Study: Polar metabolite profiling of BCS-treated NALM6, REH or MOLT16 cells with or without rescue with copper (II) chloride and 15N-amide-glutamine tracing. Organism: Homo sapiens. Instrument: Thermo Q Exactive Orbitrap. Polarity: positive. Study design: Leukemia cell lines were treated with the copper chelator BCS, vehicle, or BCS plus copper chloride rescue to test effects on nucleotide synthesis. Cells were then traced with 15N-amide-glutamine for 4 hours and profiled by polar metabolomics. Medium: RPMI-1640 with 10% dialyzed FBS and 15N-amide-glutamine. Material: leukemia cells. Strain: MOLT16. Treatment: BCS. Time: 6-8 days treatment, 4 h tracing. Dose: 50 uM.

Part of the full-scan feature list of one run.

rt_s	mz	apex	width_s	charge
212	184.061	1.7e5	28	-
212	163.112	1.3e5	9	-
213	905.891	3.1e5	20	1
213	459.994	1.6e5	19	-
213	174.103	1.5e5	46	-
215	131.034	1.1e6	16	-
215	667.009	7.0e5	29	1
215	269.112	3.9e5	34	-
215	150.055	2.5e5	36	-
215	124.040	2.5e5	49	-
215	548.012	2.2e5	16	-
215	114.068	1.6e5	6	-
215	185.086	1.5e5	6	-
215	785.582	1.5e5	23	-
215	219.057	1.4e5	46	-
215	599.057	1.3e5	13	-
216	359.107	7.3e5	26	-
216	269.046	4.1e5	13	-
216	202.071	3.8e5	41	-
216	235.007	3.0e5	13	-
216	260.112	2.9e5	20	-
216	199.984	1.8e5	29	-
216	194.140	1.8e5	35	-
216	395.088	1.6e5	9	-
218	523.956	2.0e5	28	-
218	256.263	1.8e5	113	-
218	199.027	1.6e5	16	-
218	370.123	1.2e5	16	-
219	479.945	8.4e5	51	-
219	685.016	3.3e5	23	-
219	847.901	2.2e5	16	-
219	150.027	1.5e5	200	-
220	316.041	6.4e5	52	-
220	174.076	5.4e5	80	-
220	848.896	2.3e5	13	-
220	433.330	2.1e5	26	-
220	663.452	1.8e5	106	-
220	360.111	1.6e5	15	-
222	243.097	9.3e5	39	-
222	369.002	1.6e5	43	-
222	246.060	1.6e5	43	-
222	226.119	1.4e5	45	-
222	358.367	1.3e5	23	-
222	352.320	1.0e5	17	-
223	171.077	1.0e6	45	-
223	478.953	7.9e5	57	-
223	846.899	5.6e5	25	-
223	270.315	2.0e5	54	-
223	285.107	1.4e5	84	-
223	166.050	1.3e5	14	-
223	775.598	1.1e5	12	-
225	186.076	7.4e5	92	-
225	487.005	1.8e5	43	-
225	272.087	1.4e5	20	-
226	239.053	1.6e5	16	-
226	240.063	1.5e5	39	-
226	721.589	1.5e5	9	-
228	399.102	2.2e5	42	-
228	260.084	1.2e5	49	-
229	412.935	2.0e5	51	-
229	111.493	1.5e5	68	-
231	342.026	4.4e5	20	-
231	359.053	3.2e5	20	-
232	324.016	3.7e5	22	-
232	255.097	2.6e5	33	-
232	233.085	1.8e5	23	-
232	513.020	1.7e5	23	-
234	445.945	5.3e5	62	-
234	72.044	1.3e5	100	-
234	194.045	1.3e5	23	-
234	185.103	1.2e5	12	-
234	242.066	1.0e5	7	-
235	335.105	7.6e5	45	1
235	257.091	4.9e5	59	-
235	252.107	3.2e5	25	-
235	388.086	1.2e5	10	-
235	232.119	1.1e5	20	-
235	100.039	9.0e4	12	-
235	127.106	8.6e4	19	-
236	341.096	7.0e5	71	1
236	154.050	2.9e5	33	-
236	254.095	1.8e5	29	-
236	150.113	1.8e5	19	-
238	257.062	6.2e5	56	-
238	445.952	4.3e5	33	-
238	302.105	1.7e5	43	-
238	183.124	1.4e5	23	-
238	150.066	1.3e5	20	-
238	196.043	1.3e5	13	-
238	290.240	1.2e5	19	-
238	233.114	1.1e5	9	-
238	356.107	1.0e5	48	-
238	90.547	8.7e4	7	-
239	184.072	3.6e5	20	-
239	428.950	1.6e5	22	-
239	166.109	1.2e5	13	-
239	208.108	1.1e5	13	-
239	180.125	1.1e5	12	-
239	114.103	1.1e5	9	-
241	308.097	1.4e5	67	-
